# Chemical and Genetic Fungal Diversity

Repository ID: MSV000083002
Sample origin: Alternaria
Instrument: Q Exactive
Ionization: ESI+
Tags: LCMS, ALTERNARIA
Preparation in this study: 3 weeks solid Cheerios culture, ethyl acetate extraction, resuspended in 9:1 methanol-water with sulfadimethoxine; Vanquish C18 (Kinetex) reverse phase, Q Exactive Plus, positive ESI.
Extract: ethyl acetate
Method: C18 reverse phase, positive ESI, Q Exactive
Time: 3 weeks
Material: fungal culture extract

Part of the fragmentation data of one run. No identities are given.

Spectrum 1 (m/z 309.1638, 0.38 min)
m/z:127.0724, int:12 | m/z:136.0616, int:100 | m/z:137.0662, int:2 | m/z:139.0724, int:53 | m/z:151.0724, int:30
m/z:171.0986, int:10 | m/z:183.0986, int:13 | m/z:268.1036, int:20 | m/z:277.1377, int:2

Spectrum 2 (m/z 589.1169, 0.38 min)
m/z:136.0618, int:33 | m/z:174.0383, int:25 | m/z:207.9910, int:41 | m/z:250.0017, int:84 | m/z:262.0016, int:22
m/z:306.0808, int:35 | m/z:322.0225, int:90 | m/z:340.0331, int:100 | m/z:457.0794, int:24 | m/z:589.1205, int:18

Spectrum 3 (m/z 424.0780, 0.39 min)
m/z:110.9753, int:28 | m/z:128.9854, int:34 | m/z:136.0616, int:53 | m/z:192.0191, int:34 | m/z:193.0017, int:39
m/z:246.0293, int:61 | m/z:324.0607, int:100 | m/z:342.0713, int:51 | m/z:406.0655, int:46 | m/z:424.0766, int:63

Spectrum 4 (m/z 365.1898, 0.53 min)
m/z:139.0723, int:3 | m/z:151.0725, int:100 | m/z:152.0754, int:3 | m/z:153.0880, int:10 | m/z:165.0881, int:7
m/z:183.0986, int:59 | m/z:195.0987, int:12 | m/z:227.1249, int:8 | m/z:296.0071, int:7 | m/z:365.1876, int:3

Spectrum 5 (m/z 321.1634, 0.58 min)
m/z:139.0725, int:39 | m/z:151.0724, int:100 | m/z:152.0755, int:3 | m/z:153.0882, int:3 | m/z:183.0986, int:55
m/z:239.0333, int:3 | m/z:257.0441, int:23 | m/z:275.0545, int:15 | m/z:281.0240, int:8 | m/z:321.1641, int:3

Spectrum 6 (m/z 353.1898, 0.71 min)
m/z:139.0724, int:100 | m/z:151.0724, int:83 | m/z:153.0879, int:7 | m/z:165.0880, int:6 | m/z:171.0982, int:16
m/z:183.0986, int:57 | m/z:195.0983, int:11 | m/z:289.1373, int:9 | m/z:312.0396, int:3 | m/z:330.0479, int:3

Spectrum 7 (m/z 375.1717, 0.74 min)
m/z:161.0545, int:14 | m/z:173.0544, int:4 | m/z:193.0806, int:4 | m/z:205.0806, int:100 | m/z:206.0834, int:4
m/z:230.0402, int:2 | m/z:237.1069, int:10 | m/z:249.1066, int:22 | m/z:375.1729, int:10

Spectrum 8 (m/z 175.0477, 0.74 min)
m/z:100.0756, int:5 | m/z:122.0362, int:4 | m/z:125.0024, int:8 | m/z:131.0414, int:14 | m/z:148.0426, int:4
m/z:156.0111, int:100 | m/z:156.0468, int:5 | m/z:157.0146, int:13 | m/z:158.0057, int:6 | m/z:175.0477, int:79

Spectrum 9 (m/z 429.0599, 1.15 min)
m/z:56.9650, int:18 | m/z:184.0279, int:6 | m/z:190.0174, int:4 | m/z:208.0279, int:40 | m/z:226.0384, int:100
m/z:244.0491, int:8 | m/z:249.0537, int:4 | m/z:252.0175, int:9 | m/z:270.0285, int:8 | m/z:341.0797, int:10

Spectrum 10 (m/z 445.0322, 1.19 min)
m/z:134.0598, int:43 | m/z:222.9916, int:22 | m/z:223.9998, int:100 | m/z:272.0229, int:25 | m/z:273.0315, int:35
m/z:296.0240, int:34 | m/z:297.0310, int:71 | m/z:314.0341, int:32 | m/z:315.0410, int:59 | m/z:339.0418, int:33

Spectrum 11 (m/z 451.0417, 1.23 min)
m/z:187.9993, int:19 | m/z:206.0099, int:13 | m/z:230.0098, int:100 | m/z:248.0202, int:47 | m/z:274.0000, int:35
m/z:292.0103, int:15 | m/z:321.0515, int:32 | m/z:363.0619, int:82 | m/z:389.0402, int:16 | m/z:407.0522, int:13

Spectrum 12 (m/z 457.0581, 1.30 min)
m/z:62.9819, int:8 | m/z:154.0245, int:12 | m/z:196.0343, int:69 | m/z:218.0160, int:51 | m/z:218.0420, int:30
m/z:236.0266, int:88 | m/z:240.0240, int:86 | m/z:262.0058, int:100 | m/z:303.0231, int:8 | m/z:389.0216, int:41

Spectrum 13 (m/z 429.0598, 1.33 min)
m/z:56.9650, int:19 | m/z:184.0277, int:7 | m/z:208.0277, int:40 | m/z:226.0382, int:100 | m/z:227.0418, int:6
m/z:244.0481, int:7 | m/z:249.0533, int:5 | m/z:252.0175, int:7 | m/z:270.0279, int:5 | m/z:341.0797, int:14

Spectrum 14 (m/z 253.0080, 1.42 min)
m/z:152.0702, int:3 | m/z:161.0959, int:3 | m/z:189.0900, int:10 | m/z:194.0809, int:5 | m/z:207.1016, int:8
m/z:209.0182, int:86 | m/z:210.0222, int:7 | m/z:217.0845, int:11 | m/z:235.0953, int:11 | m/z:253.0080, int:100

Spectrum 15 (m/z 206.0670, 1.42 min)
m/z:84.9595, int:24 | m/z:102.9701, int:5 | m/z:120.9806, int:3 | m/z:125.9860, int:4 | m/z:143.9966, int:13
m/z:147.0439, int:3 | m/z:149.0231, int:100 | m/z:162.0546, int:4 | m/z:167.9767, int:4 | m/z:185.9873, int:6

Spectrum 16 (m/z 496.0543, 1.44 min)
m/z:203.0011, int:22 | m/z:221.0117, int:79 | m/z:239.0223, int:54 | m/z:257.0334, int:11 | m/z:265.0015, int:38
m/z:283.0121, int:100 | m/z:284.0158, int:6 | m/z:301.0226, int:18 | m/z:455.0276, int:30 | m/z:473.0381, int:29

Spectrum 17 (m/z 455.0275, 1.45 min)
m/z:203.0012, int:29 | m/z:221.0118, int:100 | m/z:239.0223, int:80 | m/z:257.0332, int:11 | m/z:265.0017, int:32
m/z:283.0120, int:92 | m/z:301.0226, int:20 | m/z:413.2662, int:39 | m/z:414.2689, int:15 | m/z:455.0250, int:9

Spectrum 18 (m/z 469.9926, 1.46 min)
m/z:218.9724, int:5 | m/z:240.0234, int:7 | m/z:274.9903, int:10 | m/z:345.9915, int:98 | m/z:346.9955, int:18
m/z:364.0021, int:34 | m/z:365.0025, int:6 | m/z:407.9919, int:42 | m/z:426.0028, int:8 | m/z:469.9921, int:100

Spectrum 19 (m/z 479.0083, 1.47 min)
m/z:226.9816, int:36 | m/z:288.9826, int:13 | m/z:354.0122, int:7 | m/z:355.0073, int:100 | m/z:356.0094, int:14
m/z:374.9974, int:12 | m/z:417.0074, int:58 | m/z:418.0079, int:9 | m/z:436.9975, int:10 | m/z:479.0075, int:76

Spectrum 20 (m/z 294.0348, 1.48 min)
m/z:139.0725, int:12 | m/z:209.0186, int:100 | m/z:227.0290, int:12 | m/z:229.0083, int:33 | m/z:232.0347, int:17
m/z:253.0080, int:57 | m/z:257.0805, int:35 | m/z:271.0192, int:12 | m/z:275.0902, int:17 | m/z:294.0350, int:40

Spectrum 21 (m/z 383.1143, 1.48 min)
m/z:139.0726, int:41 | m/z:151.0726, int:91 | m/z:169.0828, int:24 | m/z:183.0989, int:51 | m/z:195.0984, int:27
m/z:289.0320, int:68 | m/z:301.0313, int:100 | m/z:302.0340, int:25 | m/z:303.0281, int:21 | m/z:319.0397, int:30

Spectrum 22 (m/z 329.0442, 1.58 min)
m/z:203.0011, int:17 | m/z:221.0117, int:69 | m/z:226.9814, int:34 | m/z:239.0225, int:46 | m/z:265.0015, int:33
m/z:283.0121, int:100 | m/z:284.0167, int:8 | m/z:288.9822, int:15 | m/z:301.0227, int:23 | m/z:306.0283, int:9

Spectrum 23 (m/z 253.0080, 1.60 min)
m/z:98.0211, int:4 | m/z:166.0836, int:6 | m/z:175.0751, int:5 | m/z:189.0905, int:8 | m/z:209.0182, int:88
m/z:212.1282, int:4 | m/z:217.0845, int:8 | m/z:234.0218, int:7 | m/z:235.0950, int:8 | m/z:253.0079, int:100

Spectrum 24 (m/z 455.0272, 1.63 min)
m/z:203.0011, int:29 | m/z:221.0117, int:100 | m/z:239.0222, int:80 | m/z:247.0911, int:19 | m/z:257.0329, int:13
m/z:265.0014, int:33 | m/z:283.0120, int:85 | m/z:301.0224, int:16 | m/z:413.2653, int:41 | m/z:414.2686, int:14

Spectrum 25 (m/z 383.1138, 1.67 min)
m/z:139.0725, int:25 | m/z:151.0724, int:49 | m/z:183.0988, int:23 | m/z:289.0314, int:87 | m/z:290.0341, int:21
m/z:291.0286, int:17 | m/z:301.0310, int:100 | m/z:302.0350, int:28 | m/z:303.0285, int:22 | m/z:319.0421, int:37

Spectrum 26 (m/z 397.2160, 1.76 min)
m/z:139.0722, int:22 | m/z:151.0724, int:100 | m/z:153.0886, int:23 | m/z:163.0724, int:19 | m/z:165.0882, int:18
m/z:183.0985, int:82 | m/z:195.0986, int:70 | m/z:227.1243, int:17 | m/z:333.1633, int:17 | m/z:357.0367, int:10

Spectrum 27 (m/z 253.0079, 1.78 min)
m/z:189.0903, int:9 | m/z:190.0853, int:20 | m/z:209.0181, int:90 | m/z:212.1278, int:9 | m/z:217.0858, int:12
m/z:218.0809, int:61 | m/z:234.0219, int:26 | m/z:235.0955, int:10 | m/z:236.0915, int:5 | m/z:253.0080, int:100

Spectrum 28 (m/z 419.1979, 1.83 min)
m/z:161.0547, int:8 | m/z:205.0806, int:85 | m/z:206.0837, int:2 | m/z:237.1067, int:28 | m/z:249.1067, int:100
m/z:250.1089, int:7 | m/z:419.1982, int:31

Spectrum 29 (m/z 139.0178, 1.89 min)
m/z:56.9650, int:8 | m/z:74.0964, int:3 | m/z:83.0490, int:3 | m/z:92.0493, int:3 | m/z:93.0697, int:4
m/z:97.0646, int:3 | m/z:115.9698, int:5 | m/z:116.9659, int:45 | m/z:120.0442, int:100 | m/z:121.0477, int:18

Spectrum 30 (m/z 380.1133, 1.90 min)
m/z:257.0240, int:18 | m/z:281.0240, int:4 | m/z:287.0346, int:92 | m/z:288.0377, int:4 | m/z:299.0343, int:100
m/z:299.0651, int:6 | m/z:300.0372, int:7 | m/z:317.0450, int:32 | m/z:335.0550, int:17 | m/z:358.0705, int:5

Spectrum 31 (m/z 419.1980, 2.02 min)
m/z:161.0546, int:6 | m/z:193.0807, int:4 | m/z:205.0806, int:83 | m/z:206.0836, int:4 | m/z:237.1066, int:25
m/z:249.1067, int:100 | m/z:250.1095, int:7 | m/z:419.1982, int:29

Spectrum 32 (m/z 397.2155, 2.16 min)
m/z:139.0724, int:20 | m/z:141.0881, int:6 | m/z:151.0724, int:100 | m/z:153.0881, int:20 | m/z:165.0880, int:30
m/z:181.0827, int:8 | m/z:183.0987, int:77 | m/z:195.0988, int:49 | m/z:227.1247, int:19 | m/z:333.1640, int:21

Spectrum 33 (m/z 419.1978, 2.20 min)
m/z:161.0546, int:6 | m/z:193.0807, int:4 | m/z:205.0806, int:65 | m/z:206.0833, int:2 | m/z:237.1066, int:21
m/z:249.1067, int:100 | m/z:250.1098, int:5 | m/z:419.1987, int:27

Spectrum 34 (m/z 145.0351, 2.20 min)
m/z:81.0698, int:2 | m/z:84.9596, int:18 | m/z:100.1119, int:10 | m/z:102.9702, int:4 | m/z:121.9660, int:12
m/z:122.0191, int:100 | m/z:139.0730, int:2 | m/z:145.0363, int:7

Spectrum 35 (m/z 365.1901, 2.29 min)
m/z:120.0573, int:45 | m/z:122.0539, int:13 | m/z:123.1166, int:10 | m/z:139.0726, int:13 | m/z:151.0724, int:84
m/z:165.0880, int:55 | m/z:183.0986, int:39 | m/z:195.0986, int:100 | m/z:196.1014, int:6 | m/z:227.1246, int:29

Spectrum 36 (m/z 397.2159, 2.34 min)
m/z:139.0725, int:27 | m/z:141.0881, int:13 | m/z:151.0725, int:74 | m/z:153.0882, int:45 | m/z:165.0881, int:60
m/z:181.0826, int:18 | m/z:183.0989, int:67 | m/z:195.0987, int:100 | m/z:227.1246, int:35 | m/z:333.1632, int:40

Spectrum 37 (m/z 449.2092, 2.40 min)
m/z:161.0548, int:6 | m/z:173.0547, int:17 | m/z:205.0806, int:74 | m/z:217.0806, int:15 | m/z:237.1067, int:18
m/z:249.1065, int:30 | m/z:355.1449, int:3 | m/z:387.1716, int:100 | m/z:388.1731, int:11 | m/z:419.1974, int:33

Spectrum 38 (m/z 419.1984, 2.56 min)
m/z:161.0544, int:6 | m/z:205.0806, int:19 | m/z:223.0962, int:3 | m/z:237.1064, int:7 | m/z:245.1517, int:3
m/z:249.1066, int:100 | m/z:250.1096, int:5 | m/z:387.1736, int:4 | m/z:401.1924, int:4 | m/z:419.2012, int:29

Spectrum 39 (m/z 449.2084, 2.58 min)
m/z:161.0545, int:15 | m/z:173.0544, int:20 | m/z:205.0807, int:50 | m/z:217.0807, int:25 | m/z:237.1067, int:20
m/z:249.1068, int:99 | m/z:279.1167, int:6 | m/z:387.1718, int:100 | m/z:388.1743, int:10 | m/z:419.1981, int:31

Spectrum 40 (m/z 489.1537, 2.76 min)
m/z:156.0329, int:6 | m/z:236.0593, int:14 | m/z:238.0749, int:18 | m/z:254.0695, int:54 | m/z:264.0530, int:11
m/z:282.0645, int:100 | m/z:300.0752, int:33 | m/z:305.0803, int:15 | m/z:471.1394, int:6 | m/z:489.1528, int:31

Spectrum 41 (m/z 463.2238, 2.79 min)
m/z:205.0805, int:30 | m/z:217.0809, int:3 | m/z:237.1068, int:23 | m/z:249.1067, int:100 | m/z:250.1084, int:6
m/z:463.2246, int:25

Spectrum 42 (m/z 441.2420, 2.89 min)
m/z:151.0725, int:30 | m/z:153.0881, int:35 | m/z:165.0880, int:60 | m/z:181.0830, int:8 | m/z:183.0987, int:39
m/z:195.0986, int:100 | m/z:196.1019, int:5 | m/z:227.1247, int:28 | m/z:345.1634, int:19 | m/z:409.2159, int:7

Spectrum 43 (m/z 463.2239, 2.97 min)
m/z:205.0805, int:29 | m/z:216.1223, int:3 | m/z:237.1067, int:10 | m/z:249.1066, int:100 | m/z:250.1093, int:6
m/z:281.1332, int:3 | m/z:293.1327, int:21 | m/z:463.2238, int:34

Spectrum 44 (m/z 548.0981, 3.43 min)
m/z:182.0598, int:10 | m/z:315.1123, int:6 | m/z:316.1196, int:13 | m/z:333.1226, int:6 | m/z:334.1301, int:13
m/z:368.0679, int:18 | m/z:486.0973, int:29 | m/z:487.1012, int:4 | m/z:504.1079, int:100 | m/z:505.1111, int:15

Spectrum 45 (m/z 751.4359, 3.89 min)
m/z:247.1665, int:26 | m/z:248.1699, int:2 | m/z:387.2133, int:100 | m/z:388.2168, int:14

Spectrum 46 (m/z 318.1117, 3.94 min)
m/z:161.0957, int:13 | m/z:179.1063, int:27 | m/z:254.0692, int:14 | m/z:255.1374, int:6 | m/z:272.0800, int:100
m/z:273.0835, int:6 | m/z:283.1323, int:7 | m/z:290.0905, int:24 | m/z:295.0958, int:17 | m/z:301.1425, int:7

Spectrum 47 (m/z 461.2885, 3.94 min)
m/z:85.0646, int:13 | m/z:311.1999, int:18 | m/z:321.2030, int:11 | m/z:337.2155, int:28 | m/z:389.2467, int:16
m/z:407.2571, int:54 | m/z:425.2677, int:100 | m/z:426.2711, int:18 | m/z:443.2783, int:48 | m/z:461.2925, int:82

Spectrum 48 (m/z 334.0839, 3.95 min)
m/z:130.0650, int:8 | m/z:158.9736, int:7 | m/z:252.0303, int:7 | m/z:270.0418, int:58 | m/z:288.0523, int:57
m/z:293.0577, int:100 | m/z:294.0607, int:10 | m/z:311.0682, int:19 | m/z:317.1374, int:8 | m/z:334.0841, int:27

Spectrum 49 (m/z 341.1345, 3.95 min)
m/z:163.0363, int:10 | m/z:176.0680, int:2 | m/z:177.0518, int:2 | m/z:189.0544, int:9 | m/z:201.0884, int:39
m/z:202.0916, int:2 | m/z:278.0502, int:3 | m/z:299.1249, int:6 | m/z:300.1288, int:2 | m/z:341.1352, int:100

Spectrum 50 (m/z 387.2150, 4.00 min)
m/z:163.0363, int:2 | m/z:229.1559, int:2 | m/z:247.1664, int:33 | m/z:248.1698, int:3 | m/z:368.1906, int:2
m/z:369.2025, int:4 | m/z:387.2110, int:100

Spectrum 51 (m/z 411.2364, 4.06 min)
m/z:85.0283, int:41 | m/z:109.1011, int:34 | m/z:119.0854, int:32 | m/z:121.1012, int:27 | m/z:123.0438, int:44
m/z:145.1009, int:40 | m/z:187.1477, int:28 | m/z:375.2163, int:29 | m/z:393.2295, int:27 | m/z:411.2383, int:100

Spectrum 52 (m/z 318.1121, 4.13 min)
m/z:145.1010, int:7 | m/z:161.0958, int:13 | m/z:179.1065, int:5 | m/z:254.0691, int:13 | m/z:272.0801, int:100
m/z:273.0839, int:6 | m/z:277.0846, int:6 | m/z:290.0907, int:28 | m/z:295.0958, int:27 | m/z:301.1446, int:6

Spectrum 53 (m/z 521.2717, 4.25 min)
m/z:381.2239, int:84 | m/z:382.2273, int:8 | m/z:521.2714, int:100

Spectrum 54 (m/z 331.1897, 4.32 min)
m/z:107.0853, int:80 | m/z:123.0438, int:54 | m/z:133.1009, int:88 | m/z:173.1321, int:97 | m/z:247.1324, int:60
m/z:255.1373, int:52 | m/z:272.0914, int:54 | m/z:273.1480, int:100 | m/z:313.1791, int:57 | m/z:331.1866, int:96

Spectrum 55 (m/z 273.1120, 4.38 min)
m/z:81.0698, int:92 | m/z:105.0697, int:16 | m/z:177.0543, int:70 | m/z:189.0543, int:41 | m/z:193.0492, int:100
m/z:205.0492, int:70 | m/z:227.1062, int:15 | m/z:245.1167, int:31 | m/z:255.1009, int:12 | m/z:273.1093, int:68

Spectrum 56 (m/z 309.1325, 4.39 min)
m/z:81.0698, int:13 | m/z:86.0962, int:8 | m/z:95.0854, int:42 | m/z:123.0439, int:100 | m/z:123.0802, int:29
m/z:169.0493, int:48 | m/z:193.0493, int:10 | m/z:273.1849, int:8 | m/z:291.1228, int:11 | m/z:309.1306, int:73

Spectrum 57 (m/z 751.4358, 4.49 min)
m/z:247.1664, int:30 | m/z:248.1696, int:3 | m/z:387.2132, int:100 | m/z:388.2166, int:13

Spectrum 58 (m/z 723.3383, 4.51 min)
m/z:237.0793, int:36 | m/z:255.0898, int:17 | m/z:359.1154, int:44 | m/z:377.1261, int:91 | m/z:400.1421, int:17
m/z:403.1749, int:14 | m/z:421.1887, int:10 | m/z:443.2459, int:12 | m/z:583.2928, int:39 | m/z:723.3389, int:100

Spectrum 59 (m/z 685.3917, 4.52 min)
m/z:203.1043, int:9 | m/z:225.0859, int:59 | m/z:321.1690, int:20 | m/z:329.2103, int:15 | m/z:343.1509, int:55
m/z:347.2210, int:24 | m/z:365.1328, int:100 | m/z:365.2299, int:10 | m/z:366.1360, int:11 | m/z:505.1332, int:11

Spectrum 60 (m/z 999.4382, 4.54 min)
m/z:237.0786, int:6 | m/z:359.1153, int:20 | m/z:377.1266, int:53 | m/z:378.1320, int:6 | m/z:400.1420, int:12
m/z:539.2297, int:4 | m/z:677.2601, int:4 | m/z:678.2609, int:9 | m/z:679.2758, int:100 | m/z:680.2792, int:19

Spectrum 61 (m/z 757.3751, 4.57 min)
m/z:163.0362, int:2 | m/z:203.1039, int:5 | m/z:343.1507, int:21 | m/z:344.1542, int:2 | m/z:401.1939, int:4
m/z:437.2148, int:100 | m/z:438.2179, int:16

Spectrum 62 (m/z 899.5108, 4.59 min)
m/z:401.1937, int:3 | m/z:437.2149, int:100 | m/z:438.2183, int:13 | m/z:439.2307, int:4 | m/z:485.2863, int:33
m/z:486.2897, int:5

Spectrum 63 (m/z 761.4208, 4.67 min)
m/z:243.1350, int:2 | m/z:247.1665, int:23 | m/z:383.1820, int:14 | m/z:384.1859, int:2 | m/z:401.2294, int:100
m/z:402.2328, int:13

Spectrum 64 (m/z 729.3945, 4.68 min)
m/z:163.0362, int:8 | m/z:229.1564, int:5 | m/z:243.1350, int:14 | m/z:369.2025, int:32 | m/z:370.2058, int:4
m/z:383.1819, int:100 | m/z:384.1852, int:12

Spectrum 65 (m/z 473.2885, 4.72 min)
m/z:57.0701, int:59 | m/z:69.0698, int:62 | m/z:71.0491, int:71 | m/z:97.0647, int:80 | m/z:107.0854, int:66
m/z:111.0803, int:52 | m/z:135.1167, int:53 | m/z:189.0908, int:100 | m/z:455.2815, int:69 | m/z:473.2861, int:81

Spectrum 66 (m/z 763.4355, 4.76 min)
m/z:177.0518, int:3 | m/z:199.1322, int:3 | m/z:247.1665, int:30 | m/z:248.1695, int:3 | m/z:279.1263, int:7
m/z:357.1671, int:5 | m/z:385.1955, int:2 | m/z:401.2290, int:100 | m/z:402.2323, int:15 | m/z:419.1725, int:5

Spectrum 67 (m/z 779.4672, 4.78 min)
m/z:247.1664, int:35 | m/z:248.1697, int:3 | m/z:401.2288, int:100 | m/z:402.2323, int:13

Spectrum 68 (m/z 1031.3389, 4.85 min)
m/z:208.0025, int:7 | m/z:232.9863, int:13 | m/z:273.0175, int:6 | m/z:293.0073, int:10 | m/z:333.0385, int:7
m/z:360.0491, int:14 | m/z:420.0702, int:42 | m/z:460.1015, int:8 | m/z:547.1336, int:100 | m/z:548.1370, int:9

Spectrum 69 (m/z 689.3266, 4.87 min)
m/z:177.0518, int:26 | m/z:201.0882, int:16 | m/z:203.1039, int:10 | m/z:355.1507, int:100 | m/z:356.1539, int:18
m/z:357.1661, int:70 | m/z:358.1698, int:8

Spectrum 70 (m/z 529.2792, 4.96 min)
m/z:85.0647, int:15 | m/z:113.0596, int:16 | m/z:157.1010, int:16 | m/z:159.1165, int:12 | m/z:265.1583, int:31
m/z:407.2571, int:50 | m/z:453.2260, int:12 | m/z:487.3019, int:13 | m/z:511.2680, int:19 | m/z:529.2753, int:100

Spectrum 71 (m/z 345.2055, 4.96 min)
m/z:95.0490, int:34 | m/z:123.0439, int:54 | m/z:141.0544, int:42 | m/z:145.1010, int:55 | m/z:147.1166, int:67
m/z:187.1479, int:42 | m/z:287.1636, int:38 | m/z:309.1841, int:36 | m/z:327.1948, int:76 | m/z:345.2024, int:100

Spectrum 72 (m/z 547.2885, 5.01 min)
m/z:67.0543, int:35 | m/z:85.0646, int:60 | m/z:113.0595, int:51 | m/z:385.2725, int:39 | m/z:407.2572, int:82
m/z:420.0710, int:34 | m/z:425.2671, int:84 | m/z:471.2361, int:70 | m/z:529.2786, int:100 | m/z:547.2833, int:85

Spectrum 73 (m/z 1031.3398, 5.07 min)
m/z:208.0025, int:6 | m/z:232.9865, int:4 | m/z:293.0074, int:6 | m/z:300.0284, int:7 | m/z:333.0383, int:4
m/z:360.0494, int:20 | m/z:378.0601, int:3 | m/z:420.0704, int:37 | m/z:547.1340, int:100 | m/z:548.1375, int:10

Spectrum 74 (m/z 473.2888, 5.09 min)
m/z:59.0606, int:35 | m/z:71.0491, int:36 | m/z:81.0698, int:44 | m/z:107.0854, int:43 | m/z:135.1166, int:35
m/z:189.0910, int:60 | m/z:283.1692, int:56 | m/z:437.2691, int:47 | m/z:455.2797, int:59 | m/z:473.2892, int:100

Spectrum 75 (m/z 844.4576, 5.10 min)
m/z:289.1770, int:33 | m/z:290.1807, int:3 | m/z:394.1980, int:10 | m/z:428.2112, int:2 | m/z:429.2242, int:100
m/z:430.2276, int:15 | m/z:438.2243, int:81 | m/z:439.2275, int:15

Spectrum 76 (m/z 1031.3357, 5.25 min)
m/z:208.0025, int:4 | m/z:250.0130, int:3 | m/z:300.0284, int:7 | m/z:342.0387, int:4 | m/z:360.0493, int:24
m/z:393.0595, int:3 | m/z:420.0703, int:32 | m/z:527.2783, int:8 | m/z:547.1338, int:100 | m/z:548.1373, int:10

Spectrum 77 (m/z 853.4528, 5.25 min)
m/z:394.1977, int:17 | m/z:395.2012, int:3 | m/z:438.2238, int:100 | m/z:439.2270, int:19

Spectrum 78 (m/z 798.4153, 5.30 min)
m/z:243.1350, int:4 | m/z:383.1818, int:16 | m/z:384.1853, int:8 | m/z:394.1978, int:15 | m/z:395.2015, int:2
m/z:438.2239, int:100 | m/z:439.2272, int:16

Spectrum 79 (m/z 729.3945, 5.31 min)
m/z:163.0362, int:9 | m/z:215.1275, int:16 | m/z:216.1309, int:2 | m/z:229.1564, int:2 | m/z:243.1351, int:20
m/z:369.2028, int:7 | m/z:383.1819, int:100 | m/z:384.1854, int:13

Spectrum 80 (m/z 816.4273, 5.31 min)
m/z:163.0362, int:7 | m/z:215.1274, int:20 | m/z:243.1351, int:18 | m/z:259.1539, int:3 | m/z:383.1819, int:100
m/z:384.1853, int:14 | m/z:420.2137, int:16 | m/z:456.2365, int:8

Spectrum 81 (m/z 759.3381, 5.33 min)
m/z:259.0998, int:15 | m/z:277.1104, int:39 | m/z:295.1210, int:13 | m/z:300.1260, int:9 | m/z:399.1466, int:35
m/z:417.1574, int:100 | m/z:418.1608, int:13 | m/z:435.1680, int:7 | m/z:440.1732, int:34 | m/z:759.3376, int:76

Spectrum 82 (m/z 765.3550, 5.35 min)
m/z:86.0963, int:5 | m/z:227.1750, int:3 | m/z:265.1171, int:56 | m/z:266.1206, int:6 | m/z:298.2113, int:3
m/z:383.1822, int:14 | m/z:405.1639, int:100 | m/z:406.1671, int:14 | m/z:420.2166, int:6 | m/z:765.3640, int:4

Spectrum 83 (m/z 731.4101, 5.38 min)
m/z:163.0362, int:14 | m/z:229.1558, int:15 | m/z:245.1506, int:26 | m/z:369.2026, int:58 | m/z:370.2061, int:9
m/z:383.1819, int:2 | m/z:384.1856, int:2 | m/z:385.1973, int:100 | m/z:386.2008, int:12

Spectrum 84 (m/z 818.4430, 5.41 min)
m/z:163.0363, int:8 | m/z:245.1507, int:26 | m/z:384.1855, int:3 | m/z:385.1978, int:100 | m/z:386.2013, int:14
m/z:420.2136, int:6 | m/z:428.1733, int:3 | m/z:456.2345, int:29 | m/z:457.2380, int:5 | m/z:460.1999, int:7

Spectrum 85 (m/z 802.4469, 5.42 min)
m/z:142.0474, int:3 | m/z:163.0363, int:10 | m/z:229.1560, int:25 | m/z:369.2029, int:100 | m/z:370.2063, int:13
m/z:438.2236, int:6 | m/z:439.2275, int:5 | m/z:443.2401, int:3 | m/z:456.2346, int:47 | m/z:457.2378, int:7

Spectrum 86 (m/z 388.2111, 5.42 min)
m/z:144.0674, int:29 | m/z:152.0704, int:32 | m/z:173.1322, int:52 | m/z:180.0652, int:43 | m/z:199.1479, int:68
m/z:298.1796, int:37 | m/z:324.1952, int:35 | m/z:329.2102, int:23 | m/z:342.2056, int:100 | m/z:388.2089, int:68

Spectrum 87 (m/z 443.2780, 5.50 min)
m/z:85.0646, int:30 | m/z:113.0594, int:23 | m/z:173.0957, int:21 | m/z:217.1582, int:20 | m/z:265.1582, int:37
m/z:311.1998, int:27 | m/z:389.2464, int:18 | m/z:407.2569, int:100 | m/z:425.2672, int:64 | m/z:443.2821, int:97

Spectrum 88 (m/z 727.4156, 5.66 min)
m/z:163.0362, int:10 | m/z:177.0519, int:15 | m/z:227.1402, int:12 | m/z:229.1558, int:33 | m/z:230.1592, int:3
m/z:367.1870, int:100 | m/z:368.1903, int:14 | m/z:383.2182, int:97 | m/z:384.2216, int:13

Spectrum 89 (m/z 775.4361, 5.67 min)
m/z:177.0519, int:14 | m/z:245.1507, int:19 | m/z:399.2130, int:100 | m/z:400.2165, int:15

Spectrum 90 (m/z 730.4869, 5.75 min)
m/z:60.0445, int:46 | m/z:81.0698, int:3 | m/z:95.0853, int:4 | m/z:279.2314, int:2 | m/z:280.2630, int:11
m/z:298.2734, int:13 | m/z:316.2838, int:100 | m/z:317.2873, int:12

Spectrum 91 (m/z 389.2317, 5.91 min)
m/z:81.0698, int:18 | m/z:109.1011, int:100 | m/z:123.0439, int:32 | m/z:145.1010, int:24 | m/z:187.1480, int:27
m/z:269.1904, int:19 | m/z:283.2053, int:36 | m/z:311.1999, int:33 | m/z:329.2104, int:24 | m/z:371.2209, int:34

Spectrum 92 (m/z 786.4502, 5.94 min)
m/z:163.0362, int:5 | m/z:184.0730, int:14 | m/z:231.1714, int:4 | m/z:318.2997, int:3 | m/z:371.2184, int:43
m/z:372.2219, int:6 | m/z:437.1925, int:5 | m/z:438.2244, int:100 | m/z:439.2277, int:18

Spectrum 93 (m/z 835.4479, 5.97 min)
m/z:84.0821, int:2 | m/z:210.0371, int:6 | m/z:318.3000, int:5 | m/z:419.1768, int:3 | m/z:420.2137, int:100
m/z:421.2177, int:15 | m/z:437.1924, int:61 | m/z:438.1974, int:20 | m/z:461.2382, int:2

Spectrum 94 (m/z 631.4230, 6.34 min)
m/z:263.1311, int:8 | m/z:281.1419, int:15 | m/z:304.1577, int:5 | m/z:317.1780, int:6 | m/z:335.1886, int:100
m/z:336.1921, int:10 | m/z:353.1992, int:23 | m/z:354.2025, int:2 | m/z:376.2150, int:35 | m/z:377.2180, int:4

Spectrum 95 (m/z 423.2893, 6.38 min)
m/z:81.0698, int:33 | m/z:83.0853, int:27 | m/z:95.0854, int:33 | m/z:107.0855, int:27 | m/z:123.1168, int:28
m/z:173.0959, int:41 | m/z:211.1117, int:54 | m/z:265.1581, int:28 | m/z:405.2781, int:30 | m/z:423.2857, int:100

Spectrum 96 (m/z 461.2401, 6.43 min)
m/z:210.0369, int:100 | m/z:211.0403, int:5 | m/z:420.2136, int:95 | m/z:421.2172, int:16 | m/z:461.2439, int:2

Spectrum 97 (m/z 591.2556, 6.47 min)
m/z:163.0363, int:14 | m/z:229.1559, int:31 | m/z:230.1595, int:2 | m/z:245.0420, int:3 | m/z:247.1664, int:4
m/z:369.2028, int:100 | m/z:370.2061, int:13 | m/z:387.2132, int:6 | m/z:591.2495, int:6

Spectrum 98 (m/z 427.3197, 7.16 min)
m/z:69.0699, int:82 | m/z:71.0491, int:88 | m/z:83.0854, int:29 | m/z:95.0854, int:32 | m/z:107.0854, int:28
m/z:133.1010, int:41 | m/z:267.1740, int:60 | m/z:391.2995, int:35 | m/z:409.3131, int:47 | m/z:427.3249, int:100

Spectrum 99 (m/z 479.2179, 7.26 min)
m/z:109.1011, int:5 | m/z:353.2078, int:11 | m/z:394.1666, int:33 | m/z:412.1783, int:100 | m/z:413.1823, int:15
m/z:430.1868, int:8 | m/z:435.1945, int:62 | m/z:436.1975, int:10 | m/z:438.2148, int:21 | m/z:461.2648, int:7

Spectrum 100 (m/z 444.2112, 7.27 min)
m/z:69.0698, int:2 | m/z:182.0808, int:3 | m/z:197.0998, int:2 | m/z:201.1635, int:4 | m/z:202.1668, int:5
m/z:203.1702, int:2 | m/z:400.1849, int:61 | m/z:401.1883, int:9 | m/z:402.2533, int:4 | m/z:444.2111, int:100
